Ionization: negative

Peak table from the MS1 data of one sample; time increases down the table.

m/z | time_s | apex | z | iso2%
603.634 | 1106 | 8.1e0 | - | -
352.853 | 1107 | 2.1e1 | - | -
435.652 | 1107 | 1.1e1 | - | -
480.716 | 1107 | 1.0e1 | - | -
414.757 | 1107 | 1.0e1 | - | -
143.901 | 1108 | 2.1e1 | - | -
364.727 | 1108 | 1.6e1 | - | -
144.899 | 1109 | 2.2e1 | - | -
363.718 | 1109 | 2.0e1 | - | -
390.829 | 1110 | 2.0e1 | - | -
320.760 | 1110 | 8.8e0 | - | -
245.821 | 1110 | 4.3e0 | - | -
299.793 | 1111 | 1.9e1 | - | -
391.822 | 1111 | 1.8e1 | - | -
216.825 | 1111 | 1.4e1 | - | -
270.857 | 1111 | 9.1e0 | - | -
747.538 | 1111 | 9.1e0 | - | -
572.646 | 1111 | 6.9e0 | - | -
415.696 | 1111 | 6.1e0 | - | -
394.834 | 1113 | 1.5e1 | - | -
412.719 | 1113 | 7.8e0 | - | -
122.969 | 1114 | 1.3e1 | - | -
436.681 | 1114 | 9.9e0 | - | -
217.823 | 1115 | 2.0e1 | - | -
344.870 | 1115 | 6.1e0 | - | -
187.889 | 1116 | 1.1e1 | - | -
137.006 | 1116 | 1.0e1 | - | -
220.830 | 1116 | 1.0e1 | - | -
392.824 | 1117 | 1.6e1 | - | -
190.887 | 1120 | 1.5e1 | - | -
103.922 | 1120 | 1.0e1 | - | -
310.782 | 1121 | 1.8e1 | - | -
187.893 | 1121 | 8.5e0 | - | -
216.827 | 1122 | 1.7e1 | - | -
215.831 | 1122 | 1.6e1 | - | -
450.693 | 1123 | 1.5e1 | - | -
406.711 | 1123 | 9.1e0 | - | -
303.789 | 1124 | 3.2e1 | - | -
148.903 | 1124 | 1.5e1 | - | -
240.870 | 1124 | 1.5e1 | - | -
448.769 | 1124 | 1.3e1 | - | -
454.665 | 1124 | 8.2e0 | - | -
270.865 | 1124 | 8.1e0 | - | -
176.855 | 1124 | 6.1e0 | - | -
247.939 | 1125 | 2.2e1 | - | -
300.793 | 1125 | 2.0e1 | - | -
521.609 | 1126 | 9.6e0 | - | -
273.800 | 1127 | 7.1e0 | - | -
137.014 | 1128 | 1.3e1 | - | -
396.829 | 1129 | 1.3e1 | - | -
220.836 | 1129 | 1.0e1 | - | -
290.755 | 1129 | 4.1e0 | - | -
393.843 | 1130 | 1.0e1 | - | -
146.938 | 1130 | 8.1e0 | - | -
299.787 | 1132 | 1.5e1 | - | -
612.565 | 1132 | 6.1e0 | - | -
607.691 | 1132 | 4.1e0 | - | -
297.800 | 1133 | 6.1e0 | - | -
183.012 | 1133 | 5.1e0 | - | -
184.896 | 1134 | 9.1e0 | - | -
125.872 | 1134 | 4.1e0 | - | -
165.910 | 1134 | 3.0e0 | - | -
396.837 | 1135 | 1.4e1 | - | -
408.711 | 1135 | 6.1e0 | - | -
293.806 | 1135 | 6.1e0 | - | -
316.857 | 1135 | 4.1e0 | - | -
390.834 | 1136 | 1.6e1 | - | -
272.794 | 1136 | 6.1e0 | - | -
308.787 | 1137 | 2.9e1 | - | -
292.792 | 1137 | 8.1e0 | - | -
262.859 | 1137 | 7.8e0 | - | -
510.619 | 1137 | 5.1e0 | - | -
188.887 | 1139 | 1.2e1 | - | -
177.860 | 1139 | 5.9e0 | - | -
190.929 | 1139 | 4.3e0 | - | -
179.862 | 1139 | 4.1e0 | - | -
365.726 | 1140 | 1.3e1 | - | -
103.922 | 1140 | 1.1e1 | - | -
116.928 | 1140 | 7.1e0 | - | -
258.827 | 1140 | 5.1e0 | - | -
306.793 | 1141 | 2.8e1 | - | -
361.721 | 1141 | 1.1e1 | - | -
452.666 | 1141 | 1.0e1 | - | -
496.728 | 1141 | 7.1e0 | - | -
539.722 | 1141 | 6.9e0 | - | -
148.903 | 1142 | 1.4e1 | - | -
145.900 | 1142 | 1.4e1 | - | -
558.669 | 1142 | 6.1e0 | - | -
218.832 | 1143 | 1.4e1 | - | -
144.899 | 1144 | 2.1e1 | - | -
249.815 | 1144 | 8.1e0 | - | -
360.725 | 1145 | 1.2e1 | - | -
364.724 | 1145 | 1.1e1 | - | -
298.791 | 1145 | 9.1e0 | - | -
243.817 | 1145 | 5.1e0 | - | -
401.807 | 1147 | 1.0e1 | - | -
248.855 | 1147 | 6.1e0 | - | -
122.972 | 1148 | 1.7e1 | - | -
244.851 | 1148 | 1.0e1 | - | -
247.942 | 1149 | 2.1e1 | - | -
303.794 | 1149 | 2.1e1 | - | -
188.892 | 1149 | 1.0e1 | - | -
270.862 | 1149 | 9.1e0 | - | -
407.720 | 1149 | 7.5e0 | - | -
359.718 | 1149 | 7.1e0 | - | -
115.923 | 1149 | 6.1e0 | - | -
483.671 | 1149 | 5.1e0 | - | -
375.706 | 1151 | 6.1e0 | - | -
321.780 | 1151 | 6.1e0 | - | -
532.766 | 1151 | 5.1e0 | - | -
506.614 | 1152 | 9.1e0 | - | -
415.683 | 1152 | 5.1e0 | - | -
316.877 | 1152 | 4.1e0 | - | -
240.868 | 1153 | 1.3e1 | - | -
363.716 | 1153 | 1.2e1 | - | -
148.905 | 1153 | 9.1e0 | - | -
242.869 | 1154 | 1.1e1 | - | -
447.766 | 1154 | 6.1e0 | - | -
307.870 | 1154 | 5.1e0 | - | -
308.784 | 1155 | 2.7e1 | - | -
521.700 | 1155 | 4.1e0 | - | -
180.859 | 1156 | 9.2e0 | - | -
184.893 | 1156 | 8.1e0 | - | -
261.826 | 1156 | 7.5e0 | - | -
215.827 | 1156 | 6.1e0 | - | -
494.763 | 1156 | 5.1e0 | - | -
140.897 | 1157 | 1.1e1 | - | -
319.870 | 1157 | 3.0e0 | - | -
187.886 | 1158 | 6.2e0 | - | -
212.834 | 1158 | 3.0e0 | - | -
301.785 | 1159 | 1.5e1 | - | -
146.940 | 1159 | 1.2e1 | - | -
246.861 | 1159 | 1.2e1 | - | -
190.935 | 1159 | 8.1e0 | - | -
220.832 | 1160 | 1.1e1 | - | -
216.827 | 1160 | 1.0e1 | - | -
258.823 | 1160 | 6.8e0 | - | -
486.745 | 1162 | 8.8e0 | - | -
454.671 | 1162 | 7.1e0 | - | -
391.829 | 1164 | 1.0e1 | - | -
453.679 | 1164 | 9.7e0 | - | -
